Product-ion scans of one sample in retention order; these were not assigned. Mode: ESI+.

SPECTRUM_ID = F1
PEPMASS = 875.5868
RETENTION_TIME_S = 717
875.5856 / 100
872.6227 / 52
873.6281 / 48
808.5764 / 24
809.5835 / 16
146.9760 / 12
812.6065 / 12
799.1390 / 11
810.6158 / 11
815.5612 / 11
233.0762 / 10
297.1196 / 10
379.1785 / 10
306.1113 / 10
$$$$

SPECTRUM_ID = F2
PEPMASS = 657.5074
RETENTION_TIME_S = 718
657.5067 / 100
376.2520 / 27
90.9738 / 18
157.0228 / 16
216.9179 / 15
493.3745 / 15
133.0827 / 15
148.0334 / 15
268.2039 / 15
81.0678 / 15
107.9735 / 14
109.9114 / 14
249.1304 / 14
177.0638 / 14
$$$$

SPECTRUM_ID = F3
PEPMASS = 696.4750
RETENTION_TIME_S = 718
693.5287 / 100
694.5337 / 41
623.3870 / 31
567.3182 / 28
645.3765 / 26
568.3253 / 24
694.6315 / 24
512.2720 / 18
679.4615 / 18
511.2657 / 17
150.0939 / 15
370.3575 / 15
157.0926 / 15
693.6538 / 14
$$$$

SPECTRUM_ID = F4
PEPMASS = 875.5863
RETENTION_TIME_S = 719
875.5852 / 100
872.6179 / 48
873.6262 / 25
323.1109 / 18
324.1152 / 10
325.1194 / 8
809.5955 / 8
871.6262 / 8
689.6372 / 7
808.5794 / 6
305.1033 / 6
703.4474 / 6
184.0763 / 5
436.2211 / 5
$$$$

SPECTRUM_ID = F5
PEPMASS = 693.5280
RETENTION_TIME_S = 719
693.5259 / 100
623.3801 / 30
624.3719 / 21
335.0944 / 20
567.3151 / 19
215.1701 / 19
569.3133 / 18
292.2257 / 18
118.0813 / 17
511.3053 / 17
511.2665 / 17
689.4702 / 16
691.4893 / 16
137.1305 / 15
$$$$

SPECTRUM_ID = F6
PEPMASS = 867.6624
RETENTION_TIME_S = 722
323.1149 / 100
362.1622 / 38
380.1707 / 35
509.3106 / 26
305.1023 / 24
259.0981 / 24
379.1690 / 23
863.5722 / 20
436.2332 / 20
381.1746 / 18
324.1155 / 17
288.1620 / 16
397.1918 / 16
360.1416 / 16
$$$$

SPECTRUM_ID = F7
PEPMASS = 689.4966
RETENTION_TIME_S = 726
689.4972 / 100
577.3677 / 45
578.3722 / 17
630.4670 / 12
150.0593 / 10
216.9229 / 10
149.0553 / 9
317.2107 / 9
278.2503 / 9
177.1081 / 9
332.9831 / 9
586.3033 / 9
528.4951 / 8
239.0583 / 8
$$$$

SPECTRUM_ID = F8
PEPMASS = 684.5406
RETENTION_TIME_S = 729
239.0557 / 100
221.0403 / 33
149.0591 / 25
241.0703 / 17
257.0678 / 16
295.1196 / 15
240.0533 / 12
177.0504 / 12
619.5300 / 10
179.1429 / 10
313.1320 / 10
682.5164 / 8
193.0517 / 8
175.1084 / 8
$$$$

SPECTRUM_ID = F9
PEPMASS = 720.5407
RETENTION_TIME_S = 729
720.5373 / 100
184.0746 / 40
306.1285 / 18
578.5248 / 16
577.5206 / 14
262.1399 / 13
605.5579 / 12
166.0893 / 12
490.3657 / 12
237.1074 / 12
234.0199 / 11
608.4064 / 10
366.1549 / 10
162.0460 / 10
$$$$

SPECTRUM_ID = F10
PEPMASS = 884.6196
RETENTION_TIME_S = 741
884.6190 / 100
353.1618 / 20
90.9772 / 14
279.0896 / 14
283.0151 / 13
113.1121 / 12
326.8915 / 12
378.1763 / 11
329.1684 / 11
122.0671 / 11
124.0783 / 11
175.1293 / 11
88.0881 / 10
311.1395 / 10
$$$$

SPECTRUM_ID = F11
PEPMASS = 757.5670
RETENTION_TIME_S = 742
184.0723 / 100
757.5674 / 60
239.0947 / 8
117.0893 / 8
645.4396 / 6
691.5084 / 6
646.4466 / 6
281.0476 / 5
185.0750 / 5
573.4802 / 4
503.3158 / 4
359.0428 / 4
299.0606 / 4
355.0696 / 4
$$$$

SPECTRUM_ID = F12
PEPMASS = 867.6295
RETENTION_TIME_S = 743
101.0679 / 100
380.1771 / 24
323.1131 / 20
867.6265 / 19
287.1034 / 17
865.6658 / 15
379.1764 / 15
397.1891 / 14
102.0680 / 14
436.2267 / 14
318.1453 / 13
865.7148 / 13
378.1576 / 12
575.3984 / 12
$$$$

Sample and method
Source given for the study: Homo sapiens
Mass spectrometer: maXis
Preparation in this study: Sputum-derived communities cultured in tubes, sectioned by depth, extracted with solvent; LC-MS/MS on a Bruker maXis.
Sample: material: sputum culture section
Study: 3D WinCF Tubes
Repository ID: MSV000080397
